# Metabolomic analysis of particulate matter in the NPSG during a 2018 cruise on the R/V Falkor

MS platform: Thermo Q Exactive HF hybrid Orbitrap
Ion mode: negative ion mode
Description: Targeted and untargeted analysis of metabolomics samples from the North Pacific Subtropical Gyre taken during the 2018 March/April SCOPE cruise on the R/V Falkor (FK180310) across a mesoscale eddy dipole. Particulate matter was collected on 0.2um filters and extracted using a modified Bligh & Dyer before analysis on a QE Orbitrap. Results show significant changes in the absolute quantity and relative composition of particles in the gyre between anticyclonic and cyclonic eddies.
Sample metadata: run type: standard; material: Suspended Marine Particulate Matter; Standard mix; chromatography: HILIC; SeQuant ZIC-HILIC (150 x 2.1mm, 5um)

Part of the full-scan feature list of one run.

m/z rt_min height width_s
157.015 4.46 1.7e5 30
60.979 4.46 1.4e5 16
227.304 4.48 2.1e5 35
210.078 4.48 1.5e5 16
136.076 4.48 1.5e5 97
216.089 4.48 1.4e5 10
89.013 4.48 1.1e5 8
60.967 4.51 4.3e5 13
61.003 4.51 2.8e5 13
160.051 4.51 1.8e5 11
202.073 4.51 1.7e5 25
92.049 4.53 1.2e5 18
123.055 4.54 7.2e5 8
136.051 4.54 7.2e5 7
82.029 4.54 7.1e5 8
148.051 4.54 6.8e5 14
121.051 4.54 6.2e5 16
65.997 4.54 6.1e5 13
134.035 4.54 6.0e5 9
111.055 4.54 5.9e5 12
133.051 4.54 5.7e5 18
171.067 4.54 5.6e5 15
150.066 4.54 5.2e5 15
110.035 4.54 5.1e5 6
86.024 4.54 5.1e5 11
81.045 4.54 5.0e5 8
138.066 4.54 5.0e5 6
159.067 4.54 4.7e5 13
186.078 4.54 4.6e5 16
122.035 4.54 4.4e5 10
107.024 4.54 4.4e5 12
95.024 4.54 4.2e5 6
147.067 4.54 4.2e5 11
173.082 4.54 3.5e5 21
134.071 4.54 3.5e5 6
97.040 4.54 3.3e5 6
125.035 4.54 3.1e5 6
108.056 4.54 3.0e5 6
98.024 4.54 3.0e5 10
96.056 4.54 2.6e5 6
198.078 4.54 2.6e5 19
121.040 4.54 2.6e5 10
114.019 4.54 2.5e5 16
149.046 4.54 2.3e5 15
165.077 4.54 2.0e5 21
135.055 4.54 1.7e5 14
164.046 4.54 1.6e5 11
205.072 4.54 1.4e5 10
164.082 4.54 1.4e5 20
98.035 4.54 1.4e5 8
213.089 4.54 1.3e5 17
200.173 4.54 1.1e5 17
199.133 4.54 9.5e4 10
261.135 4.54 8.6e4 11
157.051 4.56 4.2e5 17
162.067 4.56 2.9e5 11
128.034 4.56 8.4e4 6
60.870 4.57 4.4e5 16
105.045 4.59 6.8e5 9
163.062 4.59 5.8e5 11
60.967 4.60 6.1e5 7
114.935 4.60 4.3e5 5
124.051 4.60 4.1e5 16
66.009 4.60 4.0e5 12
76.987 4.60 3.2e5 8
144.056 4.60 3.1e5 6
93.008 4.60 2.4e5 22
137.035 4.60 2.4e5 11
135.067 4.60 2.2e5 5
116.024 4.60 1.9e5 13
160.062 4.60 1.7e5 8
229.108 4.60 1.5e5 22
225.089 4.60 1.2e5 14
345.156 4.60 9.3e4 5
60.957 4.63 3.4e5 32
103.039 4.63 9.9e4 8
166.050 4.63 8.8e4 10
131.035 4.65 6.4e5 7
130.040 4.65 6.1e5 5
118.040 4.65 5.5e5 5
175.062 4.65 3.9e5 15
172.062 4.65 2.9e5 10
190.073 4.65 2.1e5 8
187.062 4.65 1.8e5 22
169.086 4.65 1.2e5 22
235.082 4.65 9.2e4 5
114.935 4.66 5.1e5 4
238.949 4.66 1.7e5 22
61.027 4.68 2.8e5 18
273.099 4.68 1.3e5 16
102.055 4.69 1.0e5 17
245.139 4.69 9.1e4 22
73.028 4.71 4.5e5 49
285.135 4.71 1.3e5 6
141.001 4.71 1.1e5 5
156.000 4.71 8.4e4 7
373.188 4.74 8.3e4 7
60.870 4.75 5.4e5 8
214.081 4.75 1.9e5 10
157.086 4.75 1.2e5 23
560.876 4.77 1.9e5 61
72.992 4.77 1.5e5 9
216.089 4.77 1.1e5 8
61.009 4.78 1.7e5 18
287.114 4.80 1.0e5 8
172.062 4.81 1.9e5 7
84.008 4.81 1.7e5 144
161.046 4.81 1.0e5 6
64.000 4.83 1.3e5 11
60.974 4.84 1.8e5 15
61.010 4.84 1.7e5 11
169.098 4.84 8.5e4 7
241.108 4.86 1.3e5 69
183.067 4.86 9.9e4 7
303.145 4.87 1.3e5 36
61.017 4.89 7.1e5 4
82.040 4.89 6.9e5 4
82.029 4.89 6.6e5 5
100.039 4.89 1.6e5 16
225.090 4.89 1.4e5 8
60.967 4.90 6.9e5 5
60.947 4.90 2.0e5 6
247.119 4.93 1.2e5 24
61.036 4.95 1.7e5 6
190.974 4.96 9.9e4 10
146.035 4.98 1.0e5 6
263.114 4.99 1.6e5 15
60.869 5.01 6.4e5 10
90.009 5.01 1.9e5 20
121.040 5.01 1.1e5 15
114.935 5.03 5.5e5 23
219.124 5.03 1.7e5 113
146.024 5.03 1.4e5 54
96.976 5.03 1.3e5 15
239.140 5.03 1.3e5 12
331.177 5.03 1.2e5 27
363.167 5.03 1.0e5 9
215.165 5.03 8.1e4 12
61.027 5.04 2.9e5 35
315.145 5.04 1.3e5 16
60.977 5.06 1.6e5 14
188.905 5.06 1.3e5 16
336.328 5.07 2.6e5 14
215.837 5.07 1.4e5 14
141.000 5.07 9.2e4 10
227.300 5.09 2.0e5 46
275.150 5.09 1.3e5 46
165.074 5.13 2.1e5 18
373.187 5.13 1.3e5 6
243.088 5.13 9.3e4 20
261.135 5.13 9.3e4 6
60.967 5.15 4.1e5 8
60.979 5.15 1.6e5 14
61.009 5.15 1.6e5 13
151.039 5.15 8.5e4 16
299.150 5.18 1.3e5 8
60.967 5.19 5.3e5 9
114.935 5.22 5.0e5 5
60.869 5.24 6.3e5 22
136.051 5.25 7.5e5 4
105.045 5.25 7.3e5 5
134.035 5.25 6.7e5 5
123.055 5.25 6.3e5 5
65.997 5.25 6.2e5 15
81.045 5.25 6.0e5 6
163.062 5.25 5.7e5 5
124.051 5.25 5.5e5 4
130.040 5.25 5.4e5 6
186.078 5.25 4.7e5 5
147.067 5.25 4.5e5 4
107.024 5.25 4.4e5 6
110.035 5.25 4.4e5 5
95.024 5.25 4.3e5 5
138.066 5.25 4.3e5 7
99.019 5.25 3.8e5 6
134.071 5.25 3.5e5 5
175.062 5.25 3.5e5 4
114.019 5.25 3.1e5 5
189.077 5.25 2.8e5 6
111.019 5.25 2.7e5 16
75.008 5.25 2.3e5 16
137.035 5.25 2.1e5 11
198.078 5.25 1.8e5 24
74.024 5.25 1.8e5 8
191.093 5.25 1.4e5 9
278.133 5.25 1.1e5 18
60.967 5.27 5.4e5 5
114.935 5.27 5.0e5 9
331.177 5.27 1.3e5 15
319.141 5.28 8.4e4 8
113.060 5.30 1.6e5 117
169.086 5.30 1.1e5 25
60.947 5.33 2.2e5 60
299.150 5.35 1.1e5 4
105.045 5.36 7.0e5 16
120.056 5.36 6.0e5 4
135.055 5.36 1.1e5 5
93.008 5.38 2.1e5 20
123.901 5.38 8.0e4 9
246.930 5.39 1.1e5 32
61.017 5.41 7.3e5 6
194.905 5.41 1.5e5 36
61.027 5.42 3.1e5 19
243.087 5.44 1.3e5 9
256.947 5.44 1.1e5 13
315.146 5.44 1.0e5 13
239.140 5.45 1.3e5 25
273.098 5.47 2.0e5 24
111.019 5.47 1.8e5 16
108.019 5.47 1.7e5 10
227.129 5.47 1.6e5 48
278.133 5.47 1.3e5 10
149.046 5.47 1.3e5 15
165.077 5.47 1.2e5 8
161.046 5.47 9.9e4 7
155.071 5.48 1.9e5 31
122.966 5.48 9.9e4 21
172.957 5.48 8.9e4 16
121.051 5.50 7.1e5 10
171.067 5.50 6.7e5 9
118.040 5.50 6.4e5 6
131.035 5.50 6.2e5 10
133.051 5.50 5.2e5 13
157.051 5.50 5.2e5 5
159.066 5.50 5.2e5 6
114.935 5.50 4.9e5 7
186.078 5.50 4.5e5 15
147.067 5.50 3.9e5 16
146.071 5.50 3.1e5 7
187.062 5.50 2.7e5 6
90.009 5.50 2.6e5 5
172.062 5.50 2.0e5 6
229.108 5.50 1.7e5 75
121.040 5.50 1.7e5 7
108.056 5.50 1.5e5 14
107.037 5.50 1.5e5 10
227.092 5.50 1.4e5 15
210.078 5.50 1.3e5 7
160.051 5.50 1.3e5 9
303.145 5.50 1.3e5 27
133.059 5.50 1.2e5 5
363.167 5.50 9.4e4 18
117.928 5.50 8.4e4 7
60.967 5.51 3.6e5 5
82.040 5.53 4.6e5 7
65.013 5.54 5.9e5 22
92.024 5.54 5.5e5 10
163.062 5.54 4.1e5 11
150.066 5.54 3.8e5 12
107.024 5.54 3.4e5 9
114.019 5.54 2.5e5 15
227.302 5.54 2.1e5 32
134.071 5.54 2.1e5 10
214.080 5.54 1.3e5 6
305.124 5.54 1.1e5 14
114.935 5.56 4.4e5 4
136.076 5.56 1.4e5 25
331.140 5.56 1.2e5 12
345.156 5.56 1.0e5 13
280.265 5.56 8.0e4 7
301.166 5.57 1.2e5 6
301.129 5.57 1.0e5 8
103.039 5.57 7.9e4 5
169.086 5.59 1.1e5 14
114.935 5.60 4.7e5 5
249.970 5.60 2.7e5 28
158.008 5.60 1.0e5 9
243.087 5.60 8.6e4 8
238.949 5.63 1.6e5 46
61.010 5.65 1.7e5 7
199.133 5.65 1.4e5 11
257.140 5.65 1.3e5 51
331.177 5.66 1.2e5 29
157.015 5.66 1.1e5 8
61.002 5.68 2.2e5 5
285.135 5.70 7.9e4 6
89.023 5.71 1.8e5 38
60.979 5.71 1.7e5 21
303.145 5.71 1.3e5 4
264.109 5.71 9.3e4 12
102.055 5.71 9.2e4 16
76.969 5.73 4.7e5 258
114.019 5.73 1.4e5 5
108.019 5.73 1.3e5 6
145.051 5.74 6.4e5 4
82.029 5.74 4.8e5 5
175.061 5.74 2.6e5 7
97.040 5.74 1.3e5 5
100.039 5.74 1.1e5 13
92.024 5.76 5.6e5 5
68.013 5.76 4.2e5 5
111.055 5.76 3.6e5 9
110.035 5.76 2.3e5 14
275.150 5.76 1.3e5 20
96.008 5.76 1.3e5 6
108.056 5.76 1.1e5 5
153.091 5.76 8.8e4 7
61.017 5.77 6.0e5 6
61.027 5.77 3.0e5 9
72.992 5.77 1.3e5 25
375.203 5.79 1.7e5 42
280.265 5.79 9.8e4 7
135.030 5.79 8.0e4 5
138.019 5.79 7.9e4 5
60.967 5.80 6.6e5 5
60.869 5.80 5.0e5 6
293.176 5.80 2.0e5 62
273.098 5.80 1.8e5 61
263.114 5.80 1.7e5 53
169.086 5.80 1.0e5 4
114.935 5.82 4.7e5 12
305.125 5.82 1.2e5 52
214.080 5.83 1.8e5 84
92.049 5.83 8.7e4 11
82.029 5.85 4.8e5 5
99.019 5.85 2.0e5 5
198.078 5.85 1.8e5 15
134.071 5.85 1.5e5 10
191.093 5.85 1.5e5 51
315.145 5.85 1.5e5 27
278.133 5.85 1.4e5 20
114.018 5.85 1.3e5 5
165.077 5.85 1.2e5 13
125.035 5.85 1.2e5 4
127.075 5.85 9.1e4 9
66.009 5.86 2.4e5 15
75.008 5.86 1.8e5 25
187.061 5.86 1.7e5 5
98.024 5.86 1.6e5 6
229.144 5.86 1.1e5 8
123.901 5.86 9.9e4 26
245.139 5.86 8.9e4 9
60.967 5.88 7.0e5 7
120.056 5.88 5.4e5 5
146.071 5.88 1.8e5 17
146.035 5.88 1.1e5 9
61.009 5.91 1.7e5 23
238.949 5.91 1.1e5 5
117.091 5.91 9.4e4 11
60.974 5.92 1.6e5 5
114.935 5.94 4.2e5 14
60.977 5.94 1.4e5 20
169.086 5.94 1.2e5 14
200.173 5.94 8.1e4 10
271.119 5.95 1.9e5 29
83.049 5.95 1.1e5 9
335.172 5.97 2.7e5 36
300.980 5.97 1.8e5 11
227.092 5.97 1.1e5 9
60.869 5.98 5.2e5 6
157.086 5.98 1.5e5 6
131.090 5.98 1.2e5 24
61.017 6.00 7.5e5 5
111.044 6.00 9.8e4 25
61.027 6.04 2.2e5 15
247.119 6.04 1.2e5 46
127.075 6.04 1.1e5 6
227.298 6.06 2.1e5 40
278.133 6.06 1.3e5 14
146.024 6.07 1.5e5 36
199.097 6.07 1.3e5 39
61.017 6.09 5.9e5 5
129.055 6.09 4.0e5 164
363.167 6.09 1.2e5 16
165.077 6.09 1.1e5 12
215.165 6.10 9.1e4 7
92.024 6.12 6.9e5 5
120.056 6.12 6.2e5 6
82.029 6.12 5.4e5 5
68.013 6.12 4.6e5 7
148.051 6.12 4.4e5 5
86.024 6.12 4.4e5 7
171.067 6.12 4.3e5 5
121.051 6.12 4.2e5 7
159.066 6.12 3.9e5 4
131.035 6.12 3.8e5 7
186.078 6.12 3.7e5 5
123.055 6.12 3.7e5 14
133.051 6.12 3.7e5 9
118.040 6.12 3.5e5 7
157.051 6.12 3.5e5 8
122.035 6.12 3.2e5 5
111.055 6.12 3.2e5 5
147.067 6.12 3.0e5 5
107.024 6.12 2.9e5 31
60.974 6.12 1.6e5 14
93.008 6.12 1.6e5 4
90.009 6.12 1.3e5 9
127.050 6.12 9.8e4 5
119.024 6.12 8.9e4 7
197.082 6.12 8.7e4 6
82.040 6.13 7.5e5 5
65.013 6.13 7.5e5 5
60.982 6.13 6.6e5 5
136.051 6.13 5.6e5 5
134.035 6.13 5.5e5 7
81.045 6.13 5.0e5 5
105.045 6.13 4.8e5 8
163.062 6.13 4.5e5 9
150.066 6.13 4.2e5 15
